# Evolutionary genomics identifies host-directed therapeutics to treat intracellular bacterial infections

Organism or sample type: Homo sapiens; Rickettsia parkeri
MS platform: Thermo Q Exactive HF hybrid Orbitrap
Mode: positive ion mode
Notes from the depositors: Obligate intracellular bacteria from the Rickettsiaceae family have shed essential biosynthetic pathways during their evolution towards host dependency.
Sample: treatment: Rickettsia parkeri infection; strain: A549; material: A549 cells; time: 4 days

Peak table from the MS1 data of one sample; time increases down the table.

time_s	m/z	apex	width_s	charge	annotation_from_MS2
368	794.5692	1.9e7	5	1	C45H81NO8P+
368	1474.1588	1.8e7	4	1
368	782.6058	1.4e7	4	1
368	848.6527	1.2e7	5	1	PC O-42:6, C50H90NO7P [M+H]+
369	1404.0801	1.8e7	4	1
370	732.5542	2.6e7	5	1
370	702.5435	3.8e8	6	1
370	812.6164	3.0e8	5	1	PC 38:3, C46H86NO8P [M+H]+
370	838.6321	8.6e7	7	1
370	799.6404	6.1e7	6	-
370	734.6059	4.8e7	6	1	PC O-33:0, C41H84NO7P [M+H]+
370	864.6477	2.1e7	10	1	PC 42:5, C50H90NO8P [M+H]+
371	1454.0945	2.4e7	4	1
371	798.6366	1.1e8	6	-	PC O-38:3, C46H88NO7P [M+H]+
372	785.6541	7.3e7	5	1	SM 40:2;O2, C45H89N2O6P [M+H]+
372	800.6482	1.3e7	5	-
372	752.5593	3.7e8	5	1
372	759.6387	4.5e7	5	1	SM 38:1;O2, C43H87N2O6P [M+H]+
372	770.5692	4.0e7	10	1	C43H80NO8P [M+H]+
372	1514.1519	1.9e7	5	1
372	778.5744	1.9e7	6	1
372	1504.1084	1.5e7	4	1
373	729.5626	4.9e7	7	-
373	1524.1879	1.3e7	7	1
374	762.6010	5.8e8	5	1	PC 34:0, C42H84NO8P [M+H]+
374	820.6214	1.6e7	5	-	C48H86NO7P [M+H]+
374	1490.1517	1.1e7	5	1
374	728.5592	1.0e8	7	-
374	1540.1670	1.5e7	4	1
374	1550.2103	4.1e7	4	1
374	730.5697	1.3e7	16	-
375	758.6059	4.1e7	5	1	C43H85NO7P+
375	784.6213	1.8e7	5	-	C45H87NO7P+
375	1560.2313	1.2e7	5	1
375	1516.1662	1.5e7	10	1
377	788.6168	2.8e9	7	1
377	811.6690	1.5e8	6	1	SM 42:3;O2, C47H91N2O6P [M+H]+
377	1576.2258	1.5e8	6	1
378	818.5909	1.4e7	13	-	PS 38:1, C44H84NO10P [M+H]+
381	1558.1783	2.8e7	4	1
382	770.5699	3.1e8	5	1	C43H81NO8P+
382	796.5846	2.1e7	5	1	C45H83NO8P+
382	740.5590	1.6e7	5	1
382	634.5405	1.2e7	4	-
382	1584.1939	1.2e7	5	1
382	584.5252	3.0e7	4	1	DG 32:1, C35H66O5 [M+NH4]+
382	1540.1317	1.7e7	3	1
382	864.6474	1.4e7	7	1	PC 42:5, C50H90NO8P [M+H]+
383	814.6321	6.4e8	9	1	PC 38:2, C46H88NO8P [M+H]+
383	760.6215	8.3e7	5	1	PC O-35:1, C43H86NO7P [M+H]+
384	798.6370	2.5e8	6	1	PC O-38:3, C46H88NO7P [M+H]+
384	844.6067	2.3e7	11	1	PS 40:2, C46H86NO10P [M+H]+
384	772.6215	7.7e7	5	1	PC O-36:2, C44H86NO7P [M+H]+
384	524.5405	2.8e7	4	1
386	720.5542	3.2e7	5	1
386	660.5564	2.8e7	6	1
386	776.6162	2.3e7	6	1	PC 35:0, C43H86NO8P [M+H]+
386	824.6523	6.9e7	7	1	PC O-40:4, C48H90NO7P [M+H]+
386	778.5748	4.3e7	5	1
387	566.5509	1.5e7	5	1	Cer 36:1;O2, C36H71NO3 [M+H]+
387	796.6217	1.7e8	5	1
387	811.6692	1.6e8	6	1	SM 42:3;O2, C47H91N2O6P [M+H]+
387	822.6365	3.4e7	11	1	PC O-40:5, C48H88NO7P [M+H]+
388	610.5409	6.2e7	9	1
389	840.6478	1.3e8	10	1
389	785.6543	3.4e7	5	-	SM 40:2;O2, C45H89N2O6P [M+H]+
389	813.6774	2.6e7	7	-
389	786.6375	3.2e7	10	1
389	605.5506	1.7e7	5	-	C39H74O5 [M+H-H2O]+
389	749.5792	1.5e7	5	-
390	716.5594	1.1e7	7	1
390	746.5703	6.6e8	5	1
390	754.5747	9.5e7	6	1
390	1492.1317	6.2e7	4	1
390	802.6322	4.1e7	13	1	PC 37:1, C45H88NO8P [M+H]+
390	1500.1368	1.7e7	4	1
391	799.6703	1.2e8	4	1	SM 41:2;O2, C46H91N2O6P [M+H]+
392	831.6956	1.2e7	5	1	C47H96N2O7P+
393	746.6056	8.3e7	5	1
393	848.6532	1.6e7	6	1	PC O-42:6, C50H90NO7P [M+H]+
393	772.5871	3.6e7	13	-	C43H83NO8P+
393	796.5853	1.2e7	5	1	C45H83NO8P+
393	798.6375	2.3e8	5	1	PC O-38:3, C46H88NO7P [M+H]+
393	822.6004	1.3e7	6	1
394	866.6638	3.0e7	12	1
395	636.5567	1.7e7	7	-	DG 36:3, C39H70O5 [M+NH4]+
396	772.6219	6.4e8	6	1	PC O-36:2, C44H86NO7P [M+H]+
396	773.5899	1.7e7	13	-
396	1265.8462	1.3e7	5	1
396	1544.2372	1.7e7	5	1
397	1520.2373	2.2e7	4	1
397	830.6844	1.3e7	7	-
398	748.6222	6.8e8	6	1
398	828.6481	2.1e7	7	1	C47H91NO8P+
399	1522.2496	1.9e7	6	-
399	799.6711	1.7e7	4	-	C46H91N2O6P [M+H]+
399	1496.2370	1.4e7	4	1	C84H173N2O14P2+
400	1523.2545	1.6e7	5	1
400	780.5903	2.7e7	12	1
400	803.6654	2.3e7	5	1
401	754.5750	1.7e8	5	1
401	565.5670	4.8e7	6	1
401	652.6719	1.6e7	6	1
401	666.6876	1.8e7	5	1
401	1528.2057	1.4e7	4	1
401	774.6374	7.8e8	7	1	PC O-36:1, C44H88NO7P [M+H]+
401	1548.2680	2.1e7	5	1
404	892.6795	1.7e7	6	1	PC 44:5, C52H94NO8P [M+H]+
404	796.6192	2.0e7	6	1
405	824.6531	3.0e7	7	1	PC O-40:4, C48H90NO7P [M+H]+
405	829.6814	2.6e7	6	1
405	850.6689	2.1e7	6	1	PC O-42:5, C50H92NO7P [M+H]+
406	644.5619	6.6e7	4	1
406	627.5353	2.2e7	4	1
406	649.5170	1.3e7	3	1
406	662.5724	1.2e7	5	1	DG 38:4, C41H72O5 [M+NH4]+
407	670.5773	1.3e7	4	1
408	800.6531	2.1e8	6	1	PC O-38:2, C46H90NO7P [M+H]+
408	835.6665	1.7e7	8	1	C47H93N2NaO6P+
409	730.5749	1.1e8	6	1
409	798.6009	1.6e7	6	-	C45H85NO8P+
410	1544.2549	1.6e7	5	1
411	813.6848	1.5e9	6	1	SM 42:2;O2, C47H93N2O6P [M+H]+
411	1543.2525	1.6e7	5	-
413	787.6695	4.4e8	5	1
413	790.6322	3.8e7	5	1	PC 36:0, C44H88NO8P [M+H]+
414	636.5567	1.8e7	5	1
415	548.5044	1.0e8	3	1
416	817.6504	1.0e8	7	1
416	839.7009	5.1e7	6	1	SM 44:3;O2, C49H95N2O6P [M+H]+
416	756.5907	2.9e7	7	1
416	846.6223	2.2e7	6	1	PS 40:1, C46H88NO10P [M+H]+
416	824.6531	2.1e7	6	1	PC O-40:4, C48H90NO7P [M+H]+
416	872.6383	1.9e7	8	1	PS 42:2, C48H90NO10P [M+H]+
417	816.6483	2.0e8	7	-	PC 38:1, C46H90NO8P [M+H]+
417	829.6799	1.3e7	6	1
418	842.6639	2.0e8	7	-	PC 40:2, C48H92NO8P [M+H]+
418	844.6698	3.1e7	7	-
419	843.6669	1.0e8	7	-
419	892.6794	1.3e7	6	1	PC 44:5, C52H94NO8P [M+H]+
420	788.6522	1.3e7	7	1	PC O-37:1, C45H90NO7P [M+H]+
420	646.5773	2.2e7	4	1
421	586.5412	1.8e7	3	1	DG 32:0, C35H68O5 [M+NH4]+
421	313.2736	1.2e7	6	-	C19H37O3+
422	868.6795	6.4e7	9	-	PC 42:3, C50H94NO8P [M+H]+
422	612.5568	1.5e8	6	1	DG 34:1, C37H70O5 [M+NH4]+
422	577.5191	1.3e7	6	1	C37H69O4+
423	617.5120	3.6e7	5	1	C37H70O5 [M+Na]+
423	826.6711	4.7e7	13	1	PC O-40:3, C48H92NO7P [M+H]+
423	869.6828	3.7e7	9	1
424	662.5724	2.4e8	5	1	DG 38:4, C41H72O5 [M+NH4]+
424	667.5275	3.3e7	5	1
424	341.3051	1.4e7	5	1
425	815.7005	9.6e7	6	1	SM 42:1;O2, C47H95N2O6P [M+H]+
425	639.5757	5.6e7	6	1
425	339.2894	2.5e7	7	1	C21H39O3+
426	638.5724	1.2e8	6	-	DG 36:2, C39H72O5 [M+NH4]+
427	643.5277	2.2e7	8	1
427	789.6856	3.5e7	6	1	SM 40:0;O2, C45H93N2O6P [M+H]+
427	811.6866	1.9e7	6	1
428	810.6826	3.6e7	6	-	HexCer 42:2;O2, C48H91NO8 [M+H]+
428	782.6066	2.2e7	6	1
429	784.6669	1.4e7	5	1	HexCer 40:1;O2, C46H89NO8 [M+H]+
429	774.6015	1.2e7	9	1	C43H85NO8P+
431	827.7020	5.4e7	5	1
431	800.6168	2.1e7	9	1	C45H87NO8P+
431	894.6951	1.2e7	9	1	PC 44:4, C52H96NO8P [M+H]+
431	850.6322	1.2e7	6	1	C49H89NO8P+
432	801.6866	1.5e8	6	1
432	852.6844	1.2e7	6	-	PC O-42:4, C50H94NO7P [M+H]+
434	800.6540	4.0e7	7	-	PC O-38:2, C46H90NO7P [M+H]+
434	646.6138	3.1e7	6	1
435	826.6700	2.3e7	8	1	PC O-40:3, C48H92NO7P [M+H]+
438	776.6534	3.5e7	6	1	PC O-36:0, C44H90NO7P [M+H]+
439	831.6954	7.2e7	5	1	C47H96N2O7P+
439	814.6772	1.7e7	5	1
440	802.6689	1.4e8	6	1	PC O-38:1, C46H92NO7P [M+H]+
442	828.6837	3.7e7	7	1	PC O-40:2, C48H94NO7P [M+H]+
442	646.6139	1.7e7	5	1
442	593.5986	1.4e7	5	1
443	664.5883	3.9e7	6	1
444	822.6744	1.8e7	7	1
444	669.5435	1.6e7	6	1
447	672.5933	1.1e7	5	1
449	758.6066	2.2e7	6	1
450	841.7161	1.5e8	5	1	SM 44:2;O2, C49H97N2O6P [M+H]+
452	815.7009	1.3e9	6	1	SM 42:1;O2, C47H95N2O6P [M+H]+
452	844.6794	8.5e7	8	1	PC 40:1, C48H94NO8P [M+H]+
453	874.6545	1.2e7	8	1	PS 42:1, C48H92NO10P [M+H]+
454	837.6824	2.7e7	7	1
454	870.6953	1.6e8	6	1	PC 42:2, C50H96NO8P [M+H]+
454	664.5883	1.8e8	5	1
454	341.3050	1.3e7	5	1
455	669.5433	2.3e7	3	1
455	896.7109	5.2e7	6	1	PC 44:3, C52H98NO8P [M+H]+
456	555.5353	1.6e7	4	-
458	581.5509	2.9e7	4	1
458	598.5775	1.3e7	4	1
458	563.5403	1.1e7	4	1
458	603.5329	1.7e7	6	1
